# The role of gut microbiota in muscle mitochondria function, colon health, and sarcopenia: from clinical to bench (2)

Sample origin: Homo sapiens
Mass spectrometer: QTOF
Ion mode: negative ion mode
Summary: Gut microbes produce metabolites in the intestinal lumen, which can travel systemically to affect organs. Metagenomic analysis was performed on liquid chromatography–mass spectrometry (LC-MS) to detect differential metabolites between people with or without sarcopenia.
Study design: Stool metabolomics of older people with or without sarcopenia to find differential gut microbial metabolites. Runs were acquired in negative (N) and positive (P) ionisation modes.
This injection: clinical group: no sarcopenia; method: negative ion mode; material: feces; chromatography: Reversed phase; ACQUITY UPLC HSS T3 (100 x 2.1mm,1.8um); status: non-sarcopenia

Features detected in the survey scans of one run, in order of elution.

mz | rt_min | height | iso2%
187.008 | 3.98 | 5.3e2 | -
573.317 | 3.98 | 1.1e3 | -
201.889 | 3.98 | 4.8e2 | -
158.847 | 3.98 | 4.4e2 | -
453.116 | 3.98 | 3.6e2 | -
99.926 | 3.98 | 3.1e2 | -
198.906 | 3.98 | 2.7e2 | -
386.156 | 3.99 | 1.3e3 | -
136.077 | 3.99 | 1.1e3 | -
597.361 | 3.99 | 7.5e2 | -
238.074 | 3.99 | 6.7e2 | -
276.021 | 3.99 | 4.8e2 | -
214.030 | 3.99 | 4.7e2 | -
185.082 | 4.00 | 1.3e3 | -
261.161 | 4.00 | 1.3e3 | -
305.150 | 4.00 | 1.2e3 | -
141.092 | 4.00 | 8.1e2 | -
241.049 | 4.00 | 7.5e2 | -
215.129 | 4.00 | 6.6e2 | -
480.238 | 4.00 | 5.8e2 | -
361.133 | 4.00 | 5.8e2 | -
111.075 | 4.00 | 5.5e2 | -
279.171 | 4.00 | 5.4e2 | -
320.906 | 4.00 | 4.6e2 | -
298.946 | 4.00 | 4.6e2 | -
421.128 | 4.00 | 4.5e2 | -
300.943 | 4.00 | 2.7e2 | -
248.092 | 4.01 | 7.3e2 | -
262.070 | 4.01 | 4.0e2 | -
193.816 | 4.01 | 3.9e2 | -
80.966 | 4.01 | 2.3e2 | -
546.186 | 4.02 | 9.9e2 | -
455.964 | 4.02 | 5.2e2 | -
307.165 | 4.02 | 4.9e2 | -
197.766 | 4.02 | 4.4e2 | -
237.113 | 4.03 | 8.9e2 | -
337.045 | 4.03 | 8.8e2 | -
453.967 | 4.03 | 8.4e2 | -
491.941 | 4.03 | 7.8e2 | -
489.943 | 4.03 | 7.1e2 | -
